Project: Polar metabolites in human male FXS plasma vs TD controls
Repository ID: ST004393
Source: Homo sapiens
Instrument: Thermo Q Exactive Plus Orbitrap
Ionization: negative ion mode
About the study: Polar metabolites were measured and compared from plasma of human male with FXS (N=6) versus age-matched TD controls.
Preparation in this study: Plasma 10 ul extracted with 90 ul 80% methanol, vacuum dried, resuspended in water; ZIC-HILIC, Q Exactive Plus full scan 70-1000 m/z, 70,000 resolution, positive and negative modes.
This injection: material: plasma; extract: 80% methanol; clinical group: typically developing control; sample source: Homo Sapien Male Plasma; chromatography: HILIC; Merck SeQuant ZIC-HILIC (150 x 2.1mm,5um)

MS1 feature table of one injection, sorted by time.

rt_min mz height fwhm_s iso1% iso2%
9.59 105.018 2.9e5 43 - -
9.59 72.992 1.6e5 37 - -
9.59 194.038 1.1e5 20 - -
9.62 82.040 4.8e5 14 - -
9.62 107.043 4.7e5 14 - -
9.62 135.030 2.2e5 4 - -
9.62 163.024 2.0e5 16 - -
9.62 135.017 1.4e5 13 - -
9.62 111.055 1.4e5 14 - -
9.62 236.988 1.2e5 12 - -
9.62 172.950 1.0e5 17 - -
9.62 94.950 8.1e4 30 - -
9.62 123.030 7.3e4 6 - -
9.62 94.987 7.2e4 9 - -
9.62 503.162 8.7e4 20 23 -
9.64 136.051 7.5e5 16 - -
9.64 108.019 5.3e5 14 - -
9.64 120.065 5.1e5 82 - -
9.64 152.001 4.8e5 123 - -
9.64 93.008 4.7e5 20 - -
9.64 110.035 3.8e5 16 - -
9.64 94.003 2.5e5 14 - -
9.64 154.061 2.3e5 88 - -
9.64 158.046 2.2e5 14 - -
9.64 106.980 2.1e5 128 - -
9.64 132.019 1.9e5 14 - -
9.64 134.071 1.8e5 14 - -
9.64 96.055 1.6e5 17 - -
9.64 166.017 1.5e5 92 - -
9.64 170.046 9.8e4 9 - -
9.64 94.040 8.2e4 7 - -
9.64 141.066 7.5e4 22 - -
9.66 230.997 1.7e5 13 - -
9.66 135.970 1.3e5 189 - -
9.66 167.020 1.3e5 74 - -
9.66 133.018 8.7e4 7 - -
9.66 217.029 7.4e4 10 - -
9.69 221.012 2.9e5 13 9 -
9.69 176.001 1.1e5 12 - -
9.69 239.023 7.6e4 13 - -
9.69 151.984 7.6e4 12 - -
9.71 215.032 2.0e5 12 - -
9.71 165.018 1.8e5 19 - -
9.71 343.066 8.7e4 12 - -
9.71 193.090 7.1e4 32 - -
9.74 401.070 2.5e5 10 - -
9.74 164.071 1.1e5 73 - -
9.74 232.028 7.8e4 62 - -
9.76 133.051 4.0e5 6 - -
9.78 182.996 3.5e5 16 - -
9.78 308.099 1.2e5 10 - -
9.78 96.959 9.1e4 9 - -
9.78 287.912 8.3e4 81 - -
9.81 134.972 1.1e5 32 - -
9.81 84.942 8.0e4 39 - -
9.83 133.051 5.2e5 6 - -
9.83 172.965 1.2e5 27 - -
9.83 158.071 1.1e5 39 - -
9.83 224.971 1.0e5 13 - -
9.83 98.035 1.0e5 6 - -
9.83 95.009 7.6e4 27 - -
9.86 161.008 1.9e5 10 - -
9.86 148.062 1.3e5 29 - -
9.86 172.950 1.2e5 23 - -
9.86 170.046 9.8e4 29 - -
9.86 149.035 8.4e4 33 - -
9.86 170.081 7.0e4 24 - -
9.88 124.006 1.4e5 88 - -
9.88 192.981 1.0e5 10 - -
9.88 267.066 9.4e4 88 - -
9.88 147.055 8.7e4 40 - -
9.88 172.051 8.2e4 20 - -
9.89 433.012 8.5e4 13 - -
9.90 152.985 6.1e5 12 - -
9.90 261.008 6.1e5 14 13 5
9.90 207.014 3.9e5 13 - -
9.90 156.951 1.1e5 81 - -
9.90 205.011 8.1e4 9 - -
9.93 133.051 6.4e5 6 - -
9.93 212.094 1.4e5 39 - -
9.93 172.950 1.2e5 24 - -
9.93 176.082 7.3e4 20 - -
9.95 192.087 8.1e5 82 - -
9.95 155.946 7.0e5 85 - -
9.95 156.943 5.2e5 85 - -
9.95 74.023 4.1e5 81 - -
9.95 294.888 2.7e5 81 - -
9.95 288.909 2.3e5 83 - -
9.95 196.062 1.9e5 22 - -
9.95 169.051 1.6e5 19 - -
9.95 199.062 1.5e5 39 - -
9.95 226.073 1.3e5 8 - -
9.95 213.078 1.3e5 22 - -
9.95 241.084 1.2e5 10 - -
9.95 212.057 1.1e5 13 - -
9.95 203.057 1.0e5 24 - -
9.95 217.072 9.9e4 20 - -
9.95 201.089 8.9e4 20 - -
9.95 215.056 8.6e4 10 - -
9.95 141.066 8.3e4 9 - -
